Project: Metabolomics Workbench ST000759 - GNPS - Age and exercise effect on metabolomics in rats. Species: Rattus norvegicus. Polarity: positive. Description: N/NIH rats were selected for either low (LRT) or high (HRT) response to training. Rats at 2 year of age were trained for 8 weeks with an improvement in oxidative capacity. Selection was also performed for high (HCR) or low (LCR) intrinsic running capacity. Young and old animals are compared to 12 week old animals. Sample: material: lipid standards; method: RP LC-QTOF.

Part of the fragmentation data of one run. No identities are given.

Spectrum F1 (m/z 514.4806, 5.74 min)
88.114=73 | 153.052=5 | 181.047=15 | 213.075=4 | 328.196=6 | 329.200=3 | 413.267=22 | 456.346=4 | 465.362=15 | 497.384=18 | 512.806=4 | 514.485=100

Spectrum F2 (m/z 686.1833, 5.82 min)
207.031=3 | 223.063=7 | 266.999=10 | 281.049=16 | 297.082=5 | 341.017=8 | 355.070=69 | 371.100=54 | 429.087=11 | 445.118=5 | 686.181=100

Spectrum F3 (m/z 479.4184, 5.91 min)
88.113=100 | 89.116=24

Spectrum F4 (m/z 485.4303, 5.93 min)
59.064=30 | 88.112=4 | 89.115=1 | 172.985=4 | 215.019=2 | 303.022=6 | 327.295=2 | 365.000=3 | 365.024=3 | 425.124=2 | 425.253=3 | 425.313=6 | 425.331=8 | 425.360=2 | 467.366=3 | 468.401=4 | 485.428=100

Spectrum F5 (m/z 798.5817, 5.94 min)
149.023=25 | 167.033=7 | 261.148=5 | 279.158=10 | 391.283=100 | 798.590=17

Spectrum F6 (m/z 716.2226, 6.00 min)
223.063=2 | 237.079=10 | 266.998=6 | 281.050=9 | 297.084=3 | 341.020=17 | 355.069=38 | 371.101=22 | 415.040=2 | 429.088=37 | 445.120=18 | 609.253=2 | 667.172=10 | 667.200=3 | 681.187=8 | 716.225=100

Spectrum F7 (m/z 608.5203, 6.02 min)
88.114=40 | 217.105=4 | 218.108=2 | 413.268=5 | 559.434=8 | 591.323=3 | 591.360=4 | 608.519=100

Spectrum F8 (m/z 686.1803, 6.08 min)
207.032=6 | 223.063=13 | 266.998=11 | 281.051=31 | 297.082=11 | 341.017=5 | 355.069=94 | 371.100=66 | 373.080=5 | 429.088=14 | 669.155=4 | 686.180=100

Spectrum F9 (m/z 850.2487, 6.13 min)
223.063=5 | 266.999=8 | 281.051=15 | 297.083=5 | 341.018=17 | 355.070=56 | 371.101=41 | 415.036=3 | 429.088=22 | 445.119=26 | 503.106=8 | 519.137=5 | 577.123=5 | 815.212=22 | 850.248=100

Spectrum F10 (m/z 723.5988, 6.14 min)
510.512=2 | 516.496=1 | 534.532=1 | 540.532=13 | 664.518=25 | 717.590=5 | 723.594=100

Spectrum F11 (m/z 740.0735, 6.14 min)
516.512=5 | 556.502=85 | 557.511=11 | 680.498=100 | 681.505=24 | 737.227=4

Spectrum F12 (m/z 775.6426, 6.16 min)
184.073=24 | 717.588=100 | 775.642=14

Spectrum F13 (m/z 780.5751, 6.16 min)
100.113=21 | 119.088=14 | 184.072=12 | 579.524=25 | 601.872=7 | 681.483=46 | 739.571=100

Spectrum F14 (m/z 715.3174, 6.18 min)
429.106=100 | 652.146=18

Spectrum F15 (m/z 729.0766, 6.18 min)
184.073=58 | 294.279=5 | 534.533=11 | 535.537=8 | 556.500=27 | 557.504=15 | 680.480=35 | 680.522=7 | 681.532=10 | 717.587=92 | 718.593=100 | 729.078=68

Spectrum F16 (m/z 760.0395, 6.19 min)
184.064=6 | 579.531=79 | 696.467=7 | 716.535=8 | 760.031=100

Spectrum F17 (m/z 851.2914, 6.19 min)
223.064=11 | 266.999=11 | 267.999=7 | 281.051=27 | 282.052=14 | 297.083=11 | 298.082=7 | 341.018=26 | 342.019=19 | 355.070=100 | 356.070=80 | 371.101=63 | 372.101=62 | 429.088=34 | 430.091=38 | 445.119=36 | 446.119=53 | 503.106=10 | 504.106=16 | 520.137=10 | 578.129=7 | 816.213=62

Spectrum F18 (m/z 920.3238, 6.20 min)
88.114=16 | 197.079=2 | 747.048=2 | 886.536=23 | 920.328=100

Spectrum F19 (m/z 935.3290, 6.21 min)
100.112=6 | 101.116=2 | 739.560=3 | 761.058=6 | 762.073=14 | 935.333=100

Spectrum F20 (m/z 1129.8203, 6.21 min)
184.072=20 | 717.595=63 | 718.597=53 | 719.597=20 | 739.537=5 | 739.557=18 | 739.588=17 | 773.503=8 | 944.476=23 | 963.525=12 | 1129.811=100

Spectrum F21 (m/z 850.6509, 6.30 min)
355.072=5 | 579.537=7 | 789.494=7 | 790.498=100 | 850.653=30

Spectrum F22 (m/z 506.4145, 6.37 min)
88.113=58 | 116.102=7 | 116.145=26 | 506.422=100

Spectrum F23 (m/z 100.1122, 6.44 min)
53.042=4 | 55.058=100 | 83.088=84 | 100.114=82

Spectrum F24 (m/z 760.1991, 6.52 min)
223.064=4 | 266.999=7 | 281.051=9 | 297.083=3 | 341.015=11 | 355.070=40 | 371.100=37 | 415.042=2 | 429.085=16 | 445.114=14 | 447.087=2 | 475.008=4 | 503.106=2 | 563.077=2 | 579.531=6 | 700.182=2 | 715.464=2 | 743.182=2 | 760.199=100

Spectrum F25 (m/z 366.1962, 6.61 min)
88.113=35 | 201.045=13 | 279.093=100 | 366.200=32

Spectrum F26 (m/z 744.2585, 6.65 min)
207.031=2 | 266.998=7 | 281.051=7 | 341.018=23 | 355.072=37 | 371.100=22 | 429.089=62 | 445.121=15 | 667.173=25 | 744.259=100

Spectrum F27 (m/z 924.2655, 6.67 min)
223.063=2 | 266.998=4 | 281.051=8 | 297.082=2 | 341.018=11 | 355.070=33 | 371.101=29 | 415.038=2 | 429.088=27 | 445.120=18 | 503.106=4 | 519.137=4 | 651.146=2 | 889.232=17 | 924.268=100

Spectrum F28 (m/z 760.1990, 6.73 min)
207.032=3 | 223.063=7 | 266.999=9 | 281.051=11 | 297.082=3 | 341.017=12 | 355.070=54 | 371.101=58 | 429.087=20 | 445.119=18 | 760.199=100

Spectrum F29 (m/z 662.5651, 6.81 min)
100.115=7 | 299.258=1 | 414.286=1 | 537.262=3 | 585.312=6 | 662.569=100

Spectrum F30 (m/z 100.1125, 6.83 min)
55.057=100 | 83.087=89 | 100.115=100

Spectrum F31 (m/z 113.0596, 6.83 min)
55.060=4 | 71.012=39 | 71.019=7 | 113.062=100

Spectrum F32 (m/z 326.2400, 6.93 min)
59.051=7 | 84.083=8 | 88.113=100 | 89.116=7 | 155.003=5 | 173.137=6 | 183.105=7 | 193.150=9 | 209.173=12 | 223.100=15 | 225.121=25 | 243.173=10 | 265.957=37 | 265.990=23 | 266.154=8 | 267.132=5 | 268.094=8 | 309.146=6 | 309.164=11 | 309.199=9 | 309.226=51 | 309.253=6

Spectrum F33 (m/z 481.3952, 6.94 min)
59.063=4 | 88.114=54 | 89.116=26 | 132.136=4 | 256.999=18 | 282.064=6 | 298.078=5 | 373.966=4 | 421.327=4 | 481.397=100

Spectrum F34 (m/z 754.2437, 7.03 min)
59.061=4 | 221.084=8 | 266.995=15 | 281.052=6 | 355.074=47 | 574.501=5 | 574.523=8 | 590.487=5 | 650.455=6 | 754.232=100

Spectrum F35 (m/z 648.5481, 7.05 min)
88.114=32 | 96.923=1 | 97.077=3 | 348.323=2 | 392.204=4 | 575.523=2 | 590.509=2 | 648.555=100

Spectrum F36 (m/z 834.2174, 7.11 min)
184.077=1 | 207.038=1 | 223.062=3 | 266.997=3 | 281.051=8 | 297.092=3 | 341.021=7 | 355.070=27 | 357.053=2 | 371.101=25 | 429.091=15 | 445.123=19 | 503.096=4 | 519.131=2 | 579.109=2 | 727.130=3 | 834.219=100

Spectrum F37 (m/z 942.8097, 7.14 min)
264.269=11 | 516.513=6 | 534.523=100 | 552.534=40

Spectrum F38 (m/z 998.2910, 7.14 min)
221.084=1 | 223.064=1 | 266.998=2 | 281.051=7 | 297.084=1 | 341.018=7 | 355.069=20 | 371.101=22 | 415.035=1 | 429.088=16 | 445.119=14 | 503.105=8 | 519.137=3 | 963.244=14 | 998.286=100

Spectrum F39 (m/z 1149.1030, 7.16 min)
534.520=64 | 534.544=18 | 552.528=94 | 558.554=61 | 574.520=23 | 574.550=17 | 763.591=20 | 784.590=46 | 1071.251=8 | 1096.332=23 | 1110.077=24 | 1118.258=32 | 1119.233=100 | 1131.245=8 | 1131.311=8

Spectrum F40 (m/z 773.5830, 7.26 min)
184.073=20 | 492.339=5 | 601.524=18 | 725.504=13 | 730.456=4 | 762.597=100 | 773.581=21

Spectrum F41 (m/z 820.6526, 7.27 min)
184.074=13 | 762.599=100 | 820.651=21

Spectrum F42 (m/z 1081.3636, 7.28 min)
100.112=8 | 401.985=3 | 579.545=5 | 580.545=15 | 581.542=3 | 581.562=2 | 720.551=22 | 721.560=13 | 784.550=3 | 785.568=4 | 785.593=3 | 1081.357=100

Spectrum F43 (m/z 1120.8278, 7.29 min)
184.073=7 | 762.598=44 | 763.602=25 | 784.588=4 | 851.443=6 | 1120.815=100

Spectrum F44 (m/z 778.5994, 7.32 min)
473.332=5 | 579.535=52 | 718.473=3 | 720.548=20 | 725.609=4 | 743.629=5 | 778.605=100

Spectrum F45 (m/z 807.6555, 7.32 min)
579.535=100 | 720.554=65 | 807.650=67

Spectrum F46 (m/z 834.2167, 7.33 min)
223.065=4 | 266.998=6 | 281.051=8 | 297.083=3 | 341.018=11 | 355.070=36 | 371.101=39 | 429.089=17 | 445.119=21 | 447.099=2 | 834.218=100

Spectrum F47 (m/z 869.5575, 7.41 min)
601.514=5 | 725.507=11 | 784.580=64 | 869.557=100

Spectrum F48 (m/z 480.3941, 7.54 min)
88.113=86 | 89.116=36 | 383.348=5 | 480.394=100

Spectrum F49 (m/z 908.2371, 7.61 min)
281.052=7 | 341.019=9 | 341.036=4 | 355.072=16 | 355.086=8 | 371.098=22 | 429.090=14 | 445.117=19 | 445.135=3 | 503.082=1 | 503.122=2 | 686.439=5 | 813.375=4 | 908.234=100

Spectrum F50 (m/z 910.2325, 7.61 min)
221.075=3 | 297.088=4 | 299.076=4 | 341.010=3 | 355.065=12 | 356.063=5 | 356.090=3 | 357.073=14 | 371.100=22 | 372.103=3 | 372.123=2 | 373.098=2 | 429.104=16 | 430.086=5 | 431.078=4 | 445.117=2 | 446.104=10 | 447.120=17 | 910.234=100

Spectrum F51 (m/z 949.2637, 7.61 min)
59.068=2 | 949.262=100

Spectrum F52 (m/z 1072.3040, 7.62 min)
221.084=2 | 223.062=2 | 266.999=4 | 281.050=11 | 297.082=2 | 341.017=11 | 355.069=32 | 371.101=33 | 415.035=3 | 429.087=24 | 445.119=25 | 503.105=13 | 519.136=5 | 577.124=4 | 799.178=1 | 1021.235=2 | 1037.265=26 | 1072.300=100

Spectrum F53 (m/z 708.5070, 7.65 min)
439.199=3 | 495.260=13 | 551.323=19 | 607.390=21 | 663.449=54 | 708.505=100

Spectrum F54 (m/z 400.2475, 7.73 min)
74.094=5 | 88.113=100 | 338.963=9 | 339.970=8 | 339.993=8 | 383.256=10 | 400.247=60

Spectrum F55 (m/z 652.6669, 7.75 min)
74.095=2 | 88.112=30 | 102.130=2 | 262.103=2 | 262.115=1 | 297.284=6 | 305.205=5 | 311.291=5 | 565.579=2 | 635.400=2 | 635.494=4 | 635.615=9 | 650.560=6 | 652.669=100

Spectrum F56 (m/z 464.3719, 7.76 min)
74.099=100 | 88.113=35 | 171.135=9 | 343.017=18 | 431.098=5

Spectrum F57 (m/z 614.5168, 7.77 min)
100.113=29 | 281.019=7 | 415.249=4 | 563.322=9 | 563.352=13 | 579.362=7 | 579.382=3 | 614.515=100

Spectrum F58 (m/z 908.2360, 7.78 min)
223.062=2 | 266.998=3 | 281.051=8 | 297.082=3 | 341.017=9 | 355.069=25 | 371.100=27 | 429.087=14 | 445.118=19 | 503.107=3 | 519.139=4 | 521.120=1 | 908.234=100

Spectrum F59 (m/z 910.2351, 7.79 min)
266.998=2 | 281.051=5 | 282.050=2 | 283.049=2 | 297.083=1 | 341.017=4 | 342.017=2 | 343.015=3 | 355.070=11 | 356.069=5 | 357.067=8 | 371.101=12 | 372.101=6 | 373.098=8 | 429.085=5 | 430.090=3 | 431.088=5 | 445.118=7 | 446.119=4 | 447.118=7 | 521.133=2 | 910.234=100

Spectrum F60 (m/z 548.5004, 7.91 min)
102.128=9 | 107.053=9 | 149.060=11 | 163.112=47 | 167.070=8 | 205.120=37 | 219.173=6 | 223.133=4 | 313.236=6 | 352.197=4 | 362.171=4 | 401.223=8 | 414.262=8 | 419.342=11 | 419.357=11 | 468.384=10 | 475.415=100 | 531.358=4 | 531.367=5 | 531.483=7 | 548.496=51

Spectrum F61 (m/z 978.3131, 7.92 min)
88.112=25 | 858.463=3 | 896.182=3 | 961.259=3 | 978.321=100

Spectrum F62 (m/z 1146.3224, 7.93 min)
221.083=1 | 267.000=1 | 281.050=4 | 297.086=1 | 341.017=4 | 355.068=14 | 371.099=12 | 429.087=11 | 445.119=8 | 503.106=3 | 519.140=2 | 577.125=1 | 651.139=1 | 889.235=1 | 1095.260=1 | 1111.288=9 | 1146.322=100

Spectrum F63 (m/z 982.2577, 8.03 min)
207.031=1 | 223.067=1 | 267.000=2 | 281.049=5 | 297.083=2 | 341.017=6 | 355.067=16 | 371.100=18 | 429.086=11 | 445.120=15 | 503.094=1 | 503.111=1 | 519.130=2 | 922.400=1 | 982.253=100
